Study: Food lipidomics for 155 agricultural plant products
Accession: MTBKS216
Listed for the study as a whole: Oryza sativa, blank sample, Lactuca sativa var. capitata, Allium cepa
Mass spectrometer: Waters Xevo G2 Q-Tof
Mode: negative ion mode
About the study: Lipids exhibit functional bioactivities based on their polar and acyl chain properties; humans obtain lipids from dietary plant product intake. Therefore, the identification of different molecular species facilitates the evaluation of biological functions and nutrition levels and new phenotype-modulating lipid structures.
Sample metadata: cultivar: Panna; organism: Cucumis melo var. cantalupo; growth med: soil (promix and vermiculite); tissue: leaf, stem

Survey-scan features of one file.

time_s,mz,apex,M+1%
222,974.553,2.3e2,-
224,937.596,5.4e2,-
227,777.548,4.7e2,-
231,671.470,2.6e2,-
233,123.052,4.5e2,-
233,1473.022,2.4e2,-
238,1558.095,5.3e2,-
238,1458.997,4.8e2,-
238,1522.071,4.8e2,-
238,1503.055,4.7e2,-
238,772.546,4.0e2,-
238,822.433,3.0e2,-
240,1500.048,6.7e2,-
240,788.543,5.2e2,-
240,813.517,4.7e2,-
240,1432.993,2.5e2,-
242,847.445,4.6e2,-
244,144.885,5.2e2,-
244,816.531,2.6e2,-
246,777.546,5.0e2,-
246,588.469,3.4e2,-
246,1441.033,3.0e2,-
246,106.041,2.3e2,-
248,774.532,6.4e2,-
248,817.531,4.0e2,68
248,299.199,2.4e2,-
249,792.531,7.1e2,-
250,743.551,5.8e2,-
250,948.595,4.3e2,-
250,1470.067,5.9e2,-
250,1465.065,4.1e2,-
254,847.446,7.4e2,-
254,1506.082,5.1e2,-
254,949.495,2.9e2,-
255,1495.071,5.5e2,80
255,793.524,2.9e2,-
256,949.563,6.5e2,-
256,688.505,6.4e2,-
256,843.600,5.3e2,-
258,968.520,5.5e2,-
258,984.514,2.9e2,-
258,694.473,2.3e2,-
258,1471.076,2.2e2,-
259,1507.092,6.1e2,-
259,180.844,5.7e2,-
259,158.972,4.6e2,-
259,842.543,2.9e2,58
261,158.977,6.6e2,-
261,1533.119,3.2e2,-
261,868.595,3.1e2,-
261,896.560,2.2e2,-
261,1456.058,2.2e2,-
264,1586.146,4.8e2,-
264,299.199,2.5e2,-
264,845.570,5.6e2,-
264,142.882,3.3e2,-
264,795.557,2.1e2,-
266,100.936,6.4e2,-
266,144.884,3.1e2,-
268,1320.906,4.9e2,-
268,933.494,3.5e2,-
268,1035.559,3.5e2,-
268,670.462,2.9e2,-
268,1594.011,2.8e2,100
268,940.521,2.5e2,-
269,1040.527,6.4e2,-
269,1093.392,6.0e2,-
269,1020.522,5.5e2,-
269,199.806,4.2e2,-
269,1087.375,4.0e2,-
269,985.524,2.1e2,-
269,1072.571,2.1e2,-
270,1000.522,4.7e2,-
270,134.895,3.6e2,-
270,1045.538,3.4e2,-
270,945.492,2.8e2,-
270,1058.584,2.6e2,-
272,983.507,6.6e2,-
272,1021.519,6.3e2,-
272,999.532,5.2e2,-
272,1028.532,2.1e2,-
272,1031.550,2.0e2,-
272,1063.514,3.5e2,-
272,981.510,3.5e2,-
272,1043.553,2.6e2,-
272,1073.553,1.9e2,-
273,975.522,4.0e2,-
273,979.530,2.5e2,-
274,693.455,6.2e2,-
274,824.556,4.1e2,-
274,560.488,2.0e2,-
275,922.641,4.3e2,-
275,948.681,2.8e2,-
275,739.522,6.7e2,50
275,776.574,4.5e2,-
275,794.551,4.0e2,-
275,816.535,2.4e2,-
275,144.882,2.2e2,-
276,494.461,5.8e2,28
276,148.050,2.3e2,-
276,889.533,2.2e2,-
277,1528.135,5.2e2,-
277,792.537,5.1e2,-
277,1016.665,4.9e2,-
278,821.569,7.1e2,-
278,846.607,2.8e2,-
279,505.424,6.7e2,-
279,869.599,4.7e2,-
279,136.052,2.0e2,-
280,882.552,5.4e2,38
280,824.541,3.7e2,-
280,121.039,2.4e2,-
280,852.599,2.2e2,-
280,827.537,1.9e2,-
281,822.558,6.9e2,-
281,770.569,6.6e2,67
281,898.586,4.3e2,-
281,826.563,3.6e2,-
281,694.458,3.0e2,64
281,858.604,2.9e2,-
281,716.520,2.5e2,-
281,571.500,4.2e2,-
282,671.467,6.2e2,-
282,818.574,4.0e2,-
282,747.524,3.5e2,-
282,299.201,2.8e2,-
282,598.522,6.3e2,-
283,844.630,4.2e2,-
283,933.505,3.7e2,-
283,982.527,3.5e2,-
284,1014.550,6.9e2,-
284,1006.536,3.7e2,-
284,1008.531,2.5e2,-
284,976.548,2.0e2,-
284,219.849,1.9e2,-
285,1004.516,5.9e2,-
285,199.806,5.3e2,-
285,1017.548,4.6e2,-
285,777.596,2.4e2,-
286,1003.492,5.8e2,-
286,818.549,2.2e2,-
286,1018.534,3.2e2,-
286,447.386,2.9e2,-
286,1029.541,2.8e2,-
287,994.704,3.5e2,70
287,101.934,2.4e2,-
287,1023.540,2.3e2,-
288,944.499,6.6e2,-
288,134.038,2.8e2,-
288,695.472,3.0e2,-
288,841.570,2.7e2,-
289,1585.216,5.3e2,-
289,691.433,3.9e2,-
289,694.464,2.7e2,-
289,794.567,2.6e2,-
289,458.446,2.4e2,-
289,320.717,2.0e2,-
290,827.588,7.0e2,-
290,822.537,3.1e2,-
290,932.571,3.0e2,-
290,898.674,2.5e2,-
290,899.665,5.1e2,-
290,741.543,4.3e2,70
291,971.532,4.3e2,-
291,144.882,4.2e2,-
291,670.455,3.2e2,-
291,130.045,2.3e2,-
292,805.584,3.4e2,-
292,820.560,3.4e2,-
292,1301.746,2.1e2,-
293,101.936,2.6e2,-
295,803.568,6.4e2,-
295,858.606,2.8e2,-
295,199.805,3.9e2,-
296,691.434,6.5e2,42
296,927.620,5.7e2,-
296,826.576,3.9e2,-
296,694.459,2.8e2,-
296,925.497,2.7e2,-
296,502.418,5.0e2,-
296,861.637,3.4e2,-
296,929.655,3.0e2,-
297,187.944,3.8e2,-
297,714.501,2.4e2,-
297,744.640,2.1e2,-
297,913.678,2.0e2,-
297,381.375,4.9e2,-
297,947.585,2.9e2,-
297,887.651,2.7e2,-
297,850.608,2.2e2,-
298,848.578,5.1e2,-
298,451.356,3.0e2,-
298,873.588,2.5e2,-
298,197.811,7.2e2,-
298,695.466,4.2e2,-
298,974.534,3.6e2,-
298,1111.490,2.2e2,-
298,876.639,1.9e2,-
299,825.564,7.2e2,-
299,841.587,5.7e2,-
